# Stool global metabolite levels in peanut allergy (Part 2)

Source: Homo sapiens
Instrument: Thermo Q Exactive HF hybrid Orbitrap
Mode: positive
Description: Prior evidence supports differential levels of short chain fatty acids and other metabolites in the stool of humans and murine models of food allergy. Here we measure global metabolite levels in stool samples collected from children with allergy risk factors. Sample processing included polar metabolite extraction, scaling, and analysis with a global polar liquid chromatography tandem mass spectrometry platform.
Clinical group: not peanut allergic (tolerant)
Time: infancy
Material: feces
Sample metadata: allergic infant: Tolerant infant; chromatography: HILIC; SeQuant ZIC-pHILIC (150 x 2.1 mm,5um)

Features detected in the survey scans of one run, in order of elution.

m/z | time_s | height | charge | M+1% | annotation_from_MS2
217.0685 | 484 | 1.0e6 | 1 | 11 |
420.2619 | 487 | 8.0e5 | 1 | 28 |
198.0763 | 490 | 6.9e5 | - | - |
118.0866 | 493 | 1.2e8 | 1 | 5 |
139.0504 | 493 | 5.0e6 | 1 | 2 |
161.0922 | 494 | 1.7e8 | 1 | 7 |
150.0585 | 494 | 9.8e7 | 1 | 5 |
88.0763 | 494 | 1.8e7 | 1 | 2 |
183.0743 | 494 | 7.1e6 | 1 | 2 |
182.0814 | 494 | 6.8e6 | 1 | 4 |
133.0320 | 494 | 6.2e6 | 1 | 2 |
129.0662 | 494 | 4.5e6 | 1 | 2 |
321.1756 | 494 | 1.5e6 | 1 | 13 |
104.0534 | 494 | 1.4e6 | - | - |
144.0659 | 494 | 1.0e6 | - | - |
218.1135 | 494 | 7.0e5 | 1 | 12 |
156.0722 | 496 | 2.2e7 | - | - |
147.0765 | 496 | 1.2e7 | 1 | 3 |
162.0893 | 496 | 6.9e5 | - | - |
449.2337 | 497 | 6.5e5 | 1 | 21 |
256.1189 | 497 | 6.4e5 | 1 | 14 |
205.0973 | 499 | 2.2e7 | 1 | 5 |
188.0709 | 499 | 2.9e6 | 1 | 7 |
218.1141 | 500 | 7.1e5 | 1 | 11 |
100.0763 | 501 | 9.6e5 | - | - |
168.0658 | 503 | 4.1e6 | - | - |
157.0610 | 506 | 7.8e7 | 1 | 6 |
230.1137 | 506 | 2.3e6 | 1 | 6 | C9H16N3O4+
129.1026 | 506 | 1.4e6 | - | - |
111.0558 | 506 | 1.4e6 | - | - |
191.1030 | 506 | 1.2e6 | 1 | 6 |
160.0609 | 506 | 1.1e6 | 1 | 6 |
164.0920 | 506 | 9.6e5 | - | - |
104.0712 | 506 | 8.0e5 | - | - |
218.1025 | 507 | 1.6e6 | 1 | 6 |
186.0764 | 509 | 1.6e6 | 1 | 5 |
138.0551 | 510 | 8.5e6 | 1 | 3 | C7H8NO2+
154.0502 | 510 | 2.0e6 | 1 | 4 |
173.0424 | 510 | 1.3e6 | - | - |
222.0973 | 512 | 2.5e7 | 1 | 3 | C8H16NO6+
204.0869 | 512 | 2.1e7 | 1 | 3 |
244.0795 | 512 | 6.8e6 | 1 | 4 |
244.0926 | 512 | 1.7e6 | 1 | 5 |
148.0608 | 512 | 1.1e6 | - | - |
132.0751 | 512 | 9.1e5 | - | - |
132.1289 | 513 | 1.3e6 | - | - |
112.0510 | 513 | 1.2e6 | - | - |
135.1018 | 514 | 6.7e5 | - | - |
190.0823 | 516 | 9.4e5 | - | - |
277.1746 | 516 | 6.6e5 | 1 | 16 |
190.0829 | 517 | 9.0e5 | - | - |
379.1882 | 517 | 8.5e5 | 1 | 29 |
236.1500 | 519 | 7.6e5 | - | - |
87.0447 | 520 | 1.9e6 | 1 | 2 |
133.0994 | 520 | 1.7e6 | 1 | 10 |
132.1021 | 522 | 7.4e8 | 1 | 8 |
244.0801 | 522 | 1.5e6 | - | - |
114.0917 | 523 | 1.7e7 | 1 | 3 |
386.2275 | 523 | 1.1e6 | 1 | 16 |
236.1483 | 523 | 6.8e5 | 1 | 8 |
272.1594 | 525 | 1.2e6 | 1 | 14 | C12H22N3O4+
224.1126 | 525 | 8.3e5 | 2 | 19 |
127.0504 | 526 | 1.0e7 | 1 | 3 |
132.0753 | 526 | 1.9e6 | - | - |
258.1819 | 526 | 8.2e5 | 1 | 17 |
272.1613 | 528 | 1.1e6 | 1 | 15 | C12H22N3O4+
449.2303 | 528 | 7.6e5 | 1 | 24 |
189.1235 | 530 | 1.1e7 | 1 | 3 |
176.0920 | 530 | 2.1e6 | - | - |
132.0755 | 530 | 1.8e6 | - | - |
447.2180 | 530 | 1.0e6 | 1 | 28 |
447.2142 | 530 | 9.4e5 | 1 | 31 |
225.1203 | 530 | 9.1e5 | 2 | 16 |
149.0812 | 530 | 7.1e5 | - | - |
177.0871 | 531 | 1.0e7 | 1 | 2 | C6H13N2O4+
189.0735 | 531 | 9.7e6 | 1 | 2 |
167.0916 | 531 | 7.8e6 | 1 | 2 |
225.1184 | 531 | 1.0e6 | 2 | 15 |
218.1030 | 531 | 8.1e5 | - | - |
100.0763 | 532 | 6.5e5 | - | - |
152.0570 | 534 | 1.2e6 | - | - |
188.0921 | 534 | 8.2e5 | 1 | 11 |
104.0711 | 535 | 1.0e7 | 1 | 1 |
164.0921 | 535 | 9.2e5 | - | - |
147.0767 | 536 | 1.7e6 | - | - |
160.0970 | 539 | 4.3e7 | 1 | 5 |
230.1027 | 539 | 1.3e6 | 1 | 6 | C10H16NO5+
206.1024 | 539 | 7.8e5 | 1 | 10 |
170.0925 | 541 | 3.0e7 | 1 | 4 |
130.0865 | 542 | 1.1e8 | 1 | 7 |
84.0815 | 542 | 3.2e6 | 1 | 3 |
206.1029 | 542 | 9.0e5 | 1 | 9 |
184.0609 | 542 | 6.9e5 | - | - |
278.1236 | 543 | 7.3e6 | 1 | 4 | C11H20NO7+
175.1081 | 543 | 2.3e6 | 1 | 3 |
113.0351 | 543 | 8.9e5 | - | - |
190.1078 | 546 | 8.0e5 | 1 | 12 |
118.0867 | 547 | 1.1e8 | 1 | 6 |
124.1004 | 547 | 1.9e7 | - | - |
72.0816 | 547 | 5.8e6 | 1 | 3 |
246.1075 | 550 | 9.3e5 | 1 | 11 |
217.1551 | 552 | 1.9e6 | 1 | 5 | C10H21N2O3+
218.1027 | 552 | 1.5e6 | 1 | 6 |
246.1094 | 552 | 8.9e5 | 1 | 11 |
133.0611 | 553 | 4.4e7 | 1 | 3 |
115.0507 | 553 | 1.3e7 | 1 | 1 |
164.0743 | 553 | 4.0e6 | 1 | 2 |
90.0556 | 553 | 2.7e6 | - | - |
147.0478 | 553 | 8.1e5 | - | - |
155.0431 | 554 | 1.5e6 | - | - |
134.0814 | 557 | 6.8e7 | 1 | 5 |
88.0764 | 557 | 9.4e5 | - | - |
203.1030 | 557 | 8.2e5 | 1 | 8 |
132.0660 | 560 | 1.2e6 | - | - |
218.1143 | 560 | 7.8e5 | - | - |
203.1034 | 560 | 6.4e5 | 1 | 10 |
203.1394 | 562 | 5.9e6 | 1 | 4 |
116.0934 | 562 | 1.2e6 | 1 | 7 |
215.1399 | 564 | 6.8e5 | - | - |
116.0710 | 565 | 2.5e8 | 1 | 6 |
122.0847 | 565 | 7.9e7 | - | - |
146.1177 | 565 | 1.1e7 | 1 | 3 | C7H16NO2+
70.0659 | 565 | 3.7e6 | 1 | 3 |
121.0815 | 567 | 1.4e6 | - | - |
202.0716 | 568 | 7.3e5 | 1 | 9 |
132.1022 | 569 | 2.5e6 | - | - |
116.0487 | 569 | 1.0e6 | 1 | 7 |
116.0940 | 570 | 9.5e5 | - | - |
160.0970 | 572 | 1.2e7 | 1 | 3 |
158.0926 | 572 | 1.1e7 | 1 | 2 |
189.1236 | 572 | 9.8e6 | 1 | 4 |
170.0926 | 572 | 6.3e6 | 1 | 3 |
214.1189 | 572 | 1.7e6 | 1 | 5 |
192.0871 | 572 | 6.9e5 | - | - |
182.0814 | 574 | 2.4e7 | 1 | 6 |
178.1078 | 574 | 9.3e5 | - | - |
224.1123 | 574 | 8.7e5 | - | - |
192.1086 | 576 | 6.4e6 | - | - |
165.0551 | 576 | 7.5e5 | 1 | 7 |
259.1281 | 576 | 6.9e5 | 1 | 12 |
255.1341 | 577 | 2.9e7 | 1 | 5 | C12H19N2O4+
288.1920 | 577 | 4.3e6 | 1 | 5 |
218.1389 | 577 | 1.3e6 | 1 | 8 |
177.0873 | 577 | 1.3e6 | - | - |
104.0711 | 579 | 9.4e6 | 1 | 2 |
235.1808 | 579 | 4.2e6 | - | - |
217.1551 | 579 | 2.4e6 | 1 | 4 |
259.1296 | 579 | 8.6e5 | 1 | 10 |
256.0817 | 580 | 2.2e7 | 1 | 4 |
124.0397 | 580 | 4.0e6 | 1 | 2 |
100.0763 | 580 | 1.8e6 | 1 | 2 |
164.0921 | 580 | 1.3e6 | 1 | 5 | C6H14NO4+
146.0815 | 581 | 4.1e7 | 1 | 5 |
143.0818 | 581 | 2.2e6 | 1 | 3 |
257.0840 | 581 | 7.6e5 | - | - |
222.0975 | 584 | 5.1e6 | - | - |
244.0787 | 584 | 7.3e5 | 1 | 9 |
173.0924 | 584 | 6.6e5 | - | - |
134.0813 | 586 | 3.5e7 | 1 | 3 |
212.0953 | 586 | 1.2e7 | 1 | 2 | C7H18NO4S+
204.0869 | 586 | 9.3e6 | 1 | 3 |
190.1439 | 586 | 6.9e6 | 1 | 3 |
342.1397 | 586 | 4.6e6 | 1 | 4 | C12H24NO10+
88.0763 | 586 | 1.5e6 | - | - |
347.0944 | 587 | 2.7e6 | 1 | 8 |
148.0967 | 591 | 2.4e6 | - | - | C6H14NO3+
323.1838 | 591 | 8.7e5 | 1 | 19 |
244.0804 | 591 | 8.4e5 | - | - |
323.1812 | 591 | 8.4e5 | 1 | 20 |
162.1124 | 592 | 3.6e7 | 1 | 5 |
146.1489 | 592 | 4.6e6 | - | - |
231.1342 | 592 | 2.8e6 | 1 | 8 | C10H19N2O4+
146.5386 | 592 | 8.9e5 | - | - |
220.1190 | 594 | 7.1e5 | - | - |
146.0856 | 596 | 6.7e6 | 1 | 9 |
160.1689 | 596 | 1.6e6 | - | - |
161.1304 | 596 | 1.4e6 | - | - |
146.0544 | 596 | 8.8e5 | - | - |
148.0424 | 596 | 6.7e5 | - | - |
147.1150 | 597 | 3.8e6 | 1 | 9 |
146.1818 | 597 | 1.2e6 | - | - |
146.1353 | 597 | 9.2e5 | - | - |
146.0988 | 597 | 7.9e5 | - | - |
145.7314 | 597 | 7.8e5 | - | - |
146.5371 | 597 | 7.2e5 | - | - |
146.1176 | 599 | 1.5e9 | 1 | 9 |
160.1332 | 599 | 6.1e8 | 1 | 8 |
80.0501 | 599 | 2.2e6 | - | - |
87.0447 | 599 | 1.5e6 | - | - |
146.5055 | 599 | 6.4e5 | - | - |
162.0760 | 601 | 1.8e6 | - | - |
146.1807 | 601 | 9.9e5 | - | - |
292.1037 | 601 | 9.8e5 | - | - |
146.0532 | 601 | 9.1e5 | - | - |
146.1502 | 602 | 5.2e6 | 1 | 10 |
145.6987 | 602 | 1.2e6 | - | - |
292.1011 | 602 | 7.7e5 | - | - |
197.0898 | 603 | 6.9e5 | - | - |
190.1074 | 605 | 1.2e7 | 1 | 3 |
166.0533 | 605 | 1.0e7 | 1 | 3 | Methionine sulfoxide, C5H11NO3S [M+H]+
174.0763 | 605 | 7.8e6 | 1 | 6 |
262.1273 | 605 | 1.1e6 | 1 | 12 |
262.1294 | 605 | 1.0e6 | 1 | 13 |
231.1458 | 605 | 9.0e5 | - | - |
175.1077 | 606 | 5.4e7 | 1 | 4 |
192.0870 | 606 | 9.4e5 | - | - |
147.0223 | 606 | 8.9e5 | - | - |
116.0711 | 606 | 6.9e5 | - | - |
146.0877 | 608 | 8.9e5 | - | - |
140.0344 | 613 | 3.3e6 | 1 | 5 |
146.1503 | 613 | 8.8e5 | - | - |
146.0868 | 613 | 7.5e5 | - | - |
246.1087 | 614 | 2.7e6 | 1 | 5 | C9H16N3O5+
204.0871 | 616 | 2.7e6 | - | - |
212.0952 | 617 | 1.3e7 | - | - | C7H18NO4S+
145.0976 | 617 | 4.0e6 | - | - |
150.0763 | 618 | 1.6e6 | - | - |
168.0771 | 620 | 2.6e6 | 1 | 4 |
130.1594 | 621 | 1.6e6 | - | - |
243.1455 | 624 | 3.0e6 | 1 | 3 | C10H19N4O3+
118.0867 | 624 | 2.1e6 | 1 | 2 |
189.1236 | 625 | 3.7e6 | 1 | 2 | C8H17N2O3+
132.0658 | 625 | 2.8e6 | 1 | 3 |
224.1131 | 625 | 2.4e6 | - | - | C8H18NO6+
247.1293 | 625 | 7.2e5 | 1 | 8 |
205.0687 | 626 | 1.1e6 | - | - |
176.0919 | 628 | 1.5e7 | 1 | 4 |
160.0972 | 631 | 1.6e6 | - | - |
258.1104 | 632 | 8.5e7 | 1 | 9 |
280.0922 | 632 | 3.2e6 | 1 | 3 |
90.0556 | 632 | 3.1e6 | - | - |
351.1585 | 634 | 1.1e7 | 1 | 4 |
148.0971 | 634 | 1.6e6 | 1 | 3 |
134.0815 | 634 | 1.2e6 | 1 | 4 |
206.1027 | 634 | 6.7e5 | - | - |
260.1605 | 636 | 3.6e6 | 1 | 4 |
239.1392 | 637 | 1.0e6 | 1 | 10 | C12H19N2O3+
104.0711 | 640 | 5.5e7 | 1 | 4 |
132.1022 | 640 | 2.5e6 | 1 | 3 |
86.0607 | 640 | 1.3e6 | - | - |
203.1393 | 641 | 8.0e6 | - | - |
205.1186 | 641 | 1.6e6 | - | - |
150.0585 | 645 | 1.6e7 | 1 | 3 |
133.0320 | 645 | 8.1e6 | 1 | 2 |
162.1127 | 645 | 1.6e6 | - | - |
105.0010 | 645 | 8.4e5 | - | - |
162.0764 | 649 | 6.8e5 | - | - |
250.1287 | 650 | 8.5e6 | 1 | 3 | C10H20NO6+
203.0530 | 650 | 2.8e6 | 1 | 2 |
198.0976 | 650 | 1.8e6 | 1 | 3 |
341.1570 | 650 | 1.5e6 | 1 | 8 |
180.0870 | 650 | 9.1e5 | - | - |
222.0974 | 652 | 1.1e6 | - | - |
120.0659 | 654 | 5.4e7 | 1 | 4 |
102.0555 | 654 | 4.1e6 | 1 | 2 |
74.0608 | 654 | 1.2e6 | - | - |
125.0763 | 656 | 8.4e6 | - | - |
276.1191 | 656 | 4.5e6 | 1 | 4 |
230.1331 | 656 | 9.2e5 | - | - |
204.0871 | 656 | 8.5e5 | - | - |
408.2325 | 656 | 7.6e5 | 1 | 16 |
156.0769 | 657 | 5.1e7 | 1 | 6 |
110.0717 | 657 | 2.8e6 | 1 | 2 |
178.0590 | 657 | 1.2e6 | 1 | 4 |
132.0658 | 660 | 9.4e6 | 1 | 2 |
165.0882 | 661 | 1.8e7 | - | - |
164.0919 | 664 | 1.4e7 | - | - |
258.1102 | 664 | 1.2e7 | 1 | 2 |
365.1063 | 664 | 1.1e6 | 1 | 12 |
159.0767 | 664 | 9.3e5 | 1 | 6 | 5-hydroxyectoine, C6H10N2O3 [M+H]+
365.1039 | 665 | 8.6e5 | 1 | 14 |
132.0769 | 667 | 9.0e6 | 1 | 1 |
146.0813 | 668 | 2.9e7 | 1 | 4 |
351.2278 | 668 | 2.1e6 | 1 | 13 | C19H31N2O4+
90.0712 | 671 | 6.4e5 | - | - |
90.0556 | 672 | 1.1e8 | 1 | 4 |
94.0626 | 672 | 4.4e6 | - | - |
129.0661 | 675 | 6.1e7 | 1 | 4 |
251.1115 | 675 | 5.7e6 | 1 | 3 | C9H16N4NaO3+
83.0611 | 675 | 1.7e6 | - | - |
229.1297 | 676 | 6.8e7 | 1 | 8 |
217.1297 | 676 | 6.6e6 | 1 | 3 |
457.2504 | 676 | 1.0e6 | 1 | 14 |
259.1408 | 676 | 7.2e5 | 1 | 8 |
239.1393 | 678 | 7.8e5 | 1 | 10 |
134.0815 | 678 | 6.9e5 | - | - |
259.1391 | 678 | 6.7e5 | 1 | 9 |
190.0711 | 685 | 8.7e6 | 1 | 3 |
132.0657 | 685 | 4.3e6 | 1 | 2 |
143.0487 | 685 | 3.5e6 | 1 | 1 |
269.1133 | 685 | 8.9e5 | - | - |
126.0222 | 686 | 4.8e7 | 1 | 1 |
167.0488 | 686 | 9.8e5 | - | - |
251.0373 | 686 | 6.9e5 | - | - |
120.0658 | 687 | 9.3e6 | 1 | 1 |
148.0041 | 687 | 1.9e6 | - | - |
235.1806 | 688 | 6.3e6 | - | - | C14H23N2O+
226.0712 | 688 | 7.6e5 | - | - |
147.0766 | 690 | 3.8e7 | 1 | 4 |
196.0819 | 690 | 1.1e6 | 1 | 5 | C6H14NO6+
146.0925 | 691 | 1.4e7 | 1 | 2 |
148.0967 | 693 | 1.9e7 | 1 | 5 |
189.1235 | 693 | 1.3e7 | 1 | 3 |
220.0818 | 693 | 1.1e6 | 1 | 6 | C8H14NO6+
132.1023 | 693 | 9.5e5 | - | - |
225.1234 | 694 | 6.0e7 | 1 | 11 | C11H17N2O3+
190.1189 | 697 | 1.8e6 | 1 | 2 |
175.0718 | 699 | 1.3e6 | - | - |
231.1091 | 699 | 1.0e6 | 1 | 6 |
130.0501 | 701 | 1.1e7 | - | - |
154.0744 | 701 | 2.5e6 | - | - |
132.0770 | 701 | 2.3e6 | - | - |
102.0555 | 701 | 2.2e6 | - | - |
176.0556 | 701 | 1.4e6 | 1 | 4 |
113.0003 | 701 | 1.2e6 | - | - |
231.1081 | 701 | 7.7e5 | 1 | 8 |
161.0924 | 701 | 6.7e5 | - | - |
148.0605 | 703 | 1.5e8 | 1 | 5 |
175.1078 | 703 | 2.3e7 | 1 | 4 |
84.0451 | 703 | 4.0e6 | 1 | 2 |
276.1183 | 703 | 1.4e6 | 1 | 7 | C10H18N3O6+
204.1345 | 703 | 9.1e5 | - | - |
72.0451 | 705 | 8.1e5 | - | - |
90.0556 | 706 | 9.6e7 | 1 | 3 |
276.1198 | 706 | 9.0e5 | - | - | C10H18N3O6+
434.1889 | 708 | 1.9e7 | 1 | 9 |
176.1032 | 708 | 3.8e6 | 1 | 4 | C6H14N3O3+
104.0710 | 712 | 3.0e7 | 1 | 2 |
118.1092 | 714 | 2.9e6 | 1 | 10 |
86.0607 | 714 | 1.8e6 | - | - |
118.0638 | 715 | 4.0e6 | 1 | 7 |
118.1105 | 715 | 2.9e6 | 1 | 10 |
119.0838 | 715 | 2.2e6 | - | - |
87.0447 | 715 | 1.9e6 | - | - |
436.1828 | 715 | 7.5e5 | 1 | 33 |
329.1721 | 715 | 7.4e5 | 1 | 11 |
258.1548 | 715 | 6.6e5 | - | - |
118.0866 | 717 | 8.2e8 | 1 | 7 | C5H12NO2+
101.0602 | 717 | 1.0e8 | 1 | 4 |
100.0762 | 717 | 7.1e7 | 1 | 3 |
258.1569 | 717 | 7.0e5 | - | - |
83.0498 | 717 | 6.4e5 | - | - |
435.1938 | 718 | 1.2e6 | 1 | 12 |
117.7821 | 718 | 6.5e5 | 3 | 23 |
118.0635 | 721 | 3.7e6 | - | - |
134.0449 | 722 | 1.5e7 | 1 | 2 |
365.1068 | 722 | 8.3e5 | - | - |
148.0971 | 724 | 1.0e6 | 1 | 11 |
188.0557 | 724 | 8.2e5 | 1 | 6 |
230.1864 | 728 | 2.3e7 | 1 | 4 |
255.1338 | 728 | 1.3e7 | 1 | 4 | C12H19N2O4+
150.0764 | 728 | 1.9e6 | - | - |
76.0400 | 728 | 1.7e6 | - | - |
360.1510 | 728 | 9.2e5 | 1 | 14 |
106.0503 | 730 | 6.4e6 | 1 | 1 |
231.1889 | 730 | 1.0e6 | 1 | 7 |
110.0574 | 730 | 7.7e5 | - | - |
118.0622 | 731 | 5.2e6 | 1 | 1 |
280.1383 | 731 | 1.3e6 | 1 | 11 | C11H22NO7+
360.1483 | 731 | 9.8e5 | 1 | 13 |
365.1045 | 732 | 1.5e6 | 1 | 10 |
164.0921 | 734 | 1.7e6 | - | - | C6H14NO4+
176.0604 | 737 | 6.4e5 | - | - |
176.1031 | 738 | 1.6e8 | 1 | 7 |
159.0765 | 738 | 2.7e7 | 1 | 4 |
259.1402 | 740 | 6.6e6 | 1 | 3 |
113.0714 | 740 | 2.2e6 | 1 | 2 |
198.0850 | 741 | 1.2e7 | 1 | 2 |
177.1004 | 741 | 1.1e6 | 1 | 4 |
246.1562 | 747 | 4.7e6 | 1 | 2 | C9H20N5O3+
132.1023 | 752 | 7.0e5 | - | - |
218.1502 | 755 | 3.7e6 | 1 | 3 |
204.0982 | 755 | 3.4e6 | 1 | 3 |
168.0294 | 756 | 3.4e6 | 1 | 3 |
267.1705 | 759 | 1.5e6 | 1 | 7 |
134.0814 | 760 | 5.8e7 | 1 | 6 |
116.0710 | 760 | 6.8e6 | 1 | 2 |
315.1551 | 760 | 5.3e6 | 1 | 5 | C14H23N2O6+
98.0606 | 760 | 3.2e6 | 1 | 2 |
162.0762 | 765 | 9.5e6 | - | - |
172.0719 | 767 | 1.8e6 | - | - |
92.0713 | 768 | 6.3e6 | - | - |
343.1727 | 768 | 4.3e6 | 1 | 4 |
180.0868 | 769 | 5.8e6 | 1 | 3 |
173.1652 | 772 | 1.6e6 | - | - |
224.1132 | 777 | 1.5e6 | 1 | 3 |
357.1229 | 780 | 1.7e6 | - | - |
170.1655 | 780 | 6.5e5 | - | - |
146.1542 | 784 | 1.1e6 | 1 | 4 |
289.1513 | 785 | 7.4e5 | 1 | 6 |
204.1347 | 788 | 8.5e5 | 1 | 3 |
522.2043 | 792 | 1.1e6 | 1 | 11 |
232.1407 | 794 | 4.2e6 | 1 | 3 |
527.1592 | 794 | 3.5e6 | 1 | 9 |
218.1251 | 805 | 1.2e6 | - | - |
247.1402 | 811 | 1.3e7 | 1 | 6 | C9H19N4O4+
219.1341 | 811 | 3.8e6 | 1 | 4 |
212.0953 | 812 | 1.0e7 | - | - | C7H18NO4S+
135.1018 | 812 | 9.8e5 | - | - |
148.1332 | 824 | 3.7e6 | 1 | 4 |
